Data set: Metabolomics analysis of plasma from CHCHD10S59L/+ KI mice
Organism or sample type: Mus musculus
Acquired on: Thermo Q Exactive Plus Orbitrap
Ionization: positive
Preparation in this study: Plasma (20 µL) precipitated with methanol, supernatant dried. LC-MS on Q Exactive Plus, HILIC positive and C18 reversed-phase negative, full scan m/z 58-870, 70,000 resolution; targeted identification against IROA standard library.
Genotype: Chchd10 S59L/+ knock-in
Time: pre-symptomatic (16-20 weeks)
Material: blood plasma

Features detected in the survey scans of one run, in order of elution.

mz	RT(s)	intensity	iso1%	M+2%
344.244	81	1.8e6	-	-
167.107	81	1.1e6	-	-
179.107	81	1.1e6	-	-
187.133	81	1.0e6	-	-
74.097	81	9.6e5	-	-
483.381	81	9.4e5	-	-
229.144	81	8.7e5	-	-
238.144	81	8.5e5	-	-
256.155	81	7.0e5	-	-
321.218	81	5.4e5	-	-
197.118	81	5.3e5	-	-
277.192	81	4.7e5	-	-
453.406	81	4.7e5	-	-
282.171	81	4.4e5	-	-
309.182	81	4.0e5	-	-
194.082	81	3.9e5	-	-
288.181	81	3.8e5	-	-
145.102	81	2.2e6	-	-
214.144	81	1.9e6	-	-
258.171	81	1.8e6	-	-
209.118	81	1.6e6	-	-
250.142	81	1.4e6	-	-
203.128	81	1.2e6	-	-
185.118	81	1.1e6	-	-
353.317	81	9.4e5	-	-
164.144	81	9.2e5	-	-
240.160	81	8.1e5	-	-
379.179	81	8.1e5	-	-
242.139	81	7.7e5	-	-
251.201	81	6.3e5	-	-
177.092	81	5.3e5	-	-
192.139	81	4.9e5	-	-
162.055	81	4.1e5	-	-
130.066	81	4.1e5	-	-
281.187	81	3.8e5	-	-
287.176	81	3.8e5	-	-
345.182	81	3.7e5	-	-
168.139	81	2.5e6	-	-
180.139	81	1.1e6	-	-
169.134	81	8.0e5	-	-
271.202	81	7.9e5	-	-
465.370	82	1.2e6	-	-
211.134	82	7.5e5	-	-
496.422	82	7.5e5	-	-
217.192	82	7.2e5	-	-
151.097	82	6.1e5	-	-
224.186	82	5.0e5	-	-
423.359	82	3.7e5	-	-
191.107	82	2.5e6	-	-
425.375	82	1.6e6	-	-
216.196	82	1.6e6	-	-
194.116	82	1.3e6	-	-
65.039	82	6.8e5	-	-
435.359	82	6.6e5	-	-
274.165	82	5.6e5	-	-
272.186	82	4.7e5	-	-
71.050	82	2.1e6	-	-
212.092	82	1.7e6	-	-
468.391	82	1.5e6	-	-
409.344	82	1.2e6	-	-
224.129	82	6.9e5	-	-
113.060	82	4.8e5	-	-
185.129	82	4.2e5	-	-
330.247	82	1.0e6	-	-
639.142	82	8.0e5	132	-
668.827	82	7.9e5	-	-
540.448	82	6.8e5	-	-
106.066	82	5.8e5	-	-
526.433	83	2.6e6	36	-
717.526	83	2.2e6	60	-
453.370	83	2.1e6	34	-
546.401	83	2.1e6	44	-
100.113	83	2.0e6	-	-
263.201	83	1.9e6	-	-
361.140	83	1.8e6	-	-
610.784	83	1.7e6	-	-
590.428	83	1.6e6	-	-
637.471	83	1.5e6	66	-
775.569	83	1.3e6	127	-
695.513	83	1.3e6	-	-
516.300	83	1.2e6	48	-
467.349	83	1.2e6	-	-
591.101	83	1.1e6	91	-
644.477	83	1.1e6	69	-
710.518	83	1.0e6	-	-
161.096	83	9.2e5	-	-
619.794	83	9.2e5	-	-
811.597	83	8.7e5	74	-
451.354	83	8.5e5	-	-
463.354	83	8.5e5	-	-
654.483	83	8.0e5	-	-
585.769	83	7.9e5	-	-
678.830	83	7.9e5	-	-
72.045	83	7.4e5	-	-
557.079	83	7.3e5	119	-
59.037	83	6.8e5	-	-
379.297	83	6.8e5	-	-
692.845	83	6.6e5	-	-
703.023	83	6.4e5	-	-
106.074	83	6.2e5	-	-
395.328	83	5.8e5	-	-
108.081	83	5.8e5	-	-
413.303	83	5.5e5	-	-
346.260	83	5.4e5	-	-
323.198	83	5.1e5	-	-
497.360	83	4.7e5	-	-
73.066	83	4.7e5	-	-
479.349	83	4.2e5	-	-
255.175	83	2.4e6	-	-
746.547	83	2.2e6	62	-
123.081	83	2.2e6	-	-
280.228	83	2.1e6	-	-
581.099	83	1.6e6	52	-
295.239	83	1.6e6	-	-
512.418	83	1.6e6	-	-
307.239	83	1.6e6	-	-
556.443	83	1.5e6	-	-
600.445	83	1.5e6	58	-
666.492	83	1.5e6	79	-
395.292	83	1.5e6	-	-
383.292	83	1.4e6	-	-
283.239	83	1.4e6	-	-
171.115	83	1.4e6	-	-
688.505	83	1.4e6	71	-
768.560	83	1.3e6	78	-
634.454	83	1.3e6	-	-
264.233	83	1.3e6	-	-
570.459	83	1.3e6	54	-
797.582	83	1.2e6	144	-
629.797	83	1.2e6	77	-
438.299	83	1.2e6	-	-
739.539	83	1.1e6	97	-
481.365	83	1.1e6	-	-
608.449	83	1.1e6	76	-
576.426	83	9.5e5	120	-
110.097	83	9.5e5	-	-
586.435	83	9.2e5	-	-
761.551	83	9.1e5	-	-
644.979	83	9.0e5	-	-
826.602	83	9.0e5	148	-
833.609	83	8.5e5	76	-
260.150	83	8.5e5	-	-
731.541	83	8.2e5	-	-
649.144	83	7.9e5	102	-
542.403	83	7.9e5	-	-
247.206	83	7.9e5	-	-
673.163	83	7.6e5	-	-
600.470	83	7.3e5	-	-
610.450	83	6.9e5	-	-
82.066	83	6.7e5	-	-
664.153	83	6.3e5	-	-
278.212	83	6.2e5	-	-
227.128	83	6.1e5	-	-
863.132	83	6.0e5	-	-
270.244	83	5.7e5	-	-
254.139	83	4.2e5	-	-
367.261	83	2.5e6	19	-
369.276	83	1.9e6	27	-
397.308	83	1.8e6	-	-
159.102	83	1.7e6	-	-
244.155	83	1.7e6	-	-
659.484	83	1.6e6	55	-
753.556	83	1.5e6	65	-
251.186	83	1.4e6	-	-
804.590	83	1.3e6	82	-
189.113	83	1.2e6	-	-
782.576	83	1.2e6	96	-
634.804	83	1.2e6	59	-
434.268	83	1.1e6	-	-
790.575	83	1.1e6	63	-
132.081	83	9.5e5	-	-
285.255	83	9.3e5	-	-
571.754	83	9.0e5	69	-
681.496	83	8.8e5	-	-
359.256	83	7.5e5	-	-
113.097	83	7.3e5	-	-
677.834	83	7.0e5	-	-
601.440	83	7.0e5	-	-
658.513	83	6.9e5	-	-
211.114	83	6.9e5	-	-
625.460	83	6.7e5	-	-
630.965	83	6.7e5	-	-
566.757	83	6.5e5	-	-
426.323	83	6.3e5	-	-
379.260	83	6.2e5	-	-
356.255	83	6.2e5	-	-
83.050	83	5.8e5	-	-
245.060	83	5.1e5	-	-
369.239	83	4.5e5	-	-
129.070	83	4.3e5	-	-
383.255	83	4.2e5	-	-
469.365	83	4.2e5	-	-
561.751	84	2.0e6	-	-
673.500	84	2.0e6	-	-
355.260	84	1.9e6	-	-
596.108	84	1.5e6	-	-
724.535	84	1.4e6	79	-
115.055	84	1.3e6	-	-
615.122	84	1.2e6	112	-
410.268	84	1.2e6	-	-
